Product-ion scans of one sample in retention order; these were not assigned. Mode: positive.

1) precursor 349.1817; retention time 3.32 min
109.101 | 1.0 / 199.132 | 17.0 / 200.136 | 2.6 / 288.214 | 5.8 / 289.217 | 1.2 / 303.178 | 1.4 / 349.181 | 100.0

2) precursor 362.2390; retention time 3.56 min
245.134 | 4.7 / 362.239 | 100.0

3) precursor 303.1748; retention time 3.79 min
97.102 | 6.1 / 125.095 | 4.1 / 171.101 | 4.4 / 215.125 | 86.1 / 216.127 | 11.6 / 301.157 | 4.4 / 303.175 | 100.0

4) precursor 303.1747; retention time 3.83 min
97.105 | 5.5 / 101.097 | 3.3 / 107.087 | 3.6 / 125.095 | 14.0 / 135.078 | 3.3 / 199.128 | 5.1 / 215.125 | 86.6 / 216.129 | 10.0 / 303.175 | 100.0

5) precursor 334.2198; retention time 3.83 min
97.102 | 5.5 / 125.095 | 9.9 / 199.128 | 8.7 / 215.126 | 100.0 / 216.128 | 20.1 / 226.173 | 6.0 / 334.219 | 14.1

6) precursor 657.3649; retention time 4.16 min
657.365 | 100.0

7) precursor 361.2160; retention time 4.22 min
137.059 | 8.0 / 359.196 | 10.5 / 359.675 | 4.3 / 361.217 | 100.0

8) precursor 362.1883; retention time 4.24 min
227.055 | 100.0 / 245.067 | 70.0 / 263.075 | 55.3 / 301.094 | 54.5

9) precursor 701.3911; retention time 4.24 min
701.391 | 100.0

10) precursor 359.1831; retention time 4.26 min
159.065 | 50.2 / 161.059 | 52.9 / 202.103 | 100.0 / 216.119 | 82.2 / 218.095 | 58.4 / 233.066 | 64.4 / 277.098 | 75.3 / 315.153 | 54.3 / 337.168 | 57.5

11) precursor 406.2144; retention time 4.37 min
177.110 | 8.2 / 245.071 | 9.4 / 403.705 | 13.7 / 404.202 | 7.9 / 406.217 | 100.0

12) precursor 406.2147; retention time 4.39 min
403.703 | 14.0 / 406.217 | 100.0

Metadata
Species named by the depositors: Homo sapiens
Instrument: maXis
Preparation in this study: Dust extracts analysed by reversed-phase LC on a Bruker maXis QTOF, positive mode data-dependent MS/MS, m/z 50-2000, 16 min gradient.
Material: child mattress dust
Health: no asthma
Project: Mattress Dust
Repository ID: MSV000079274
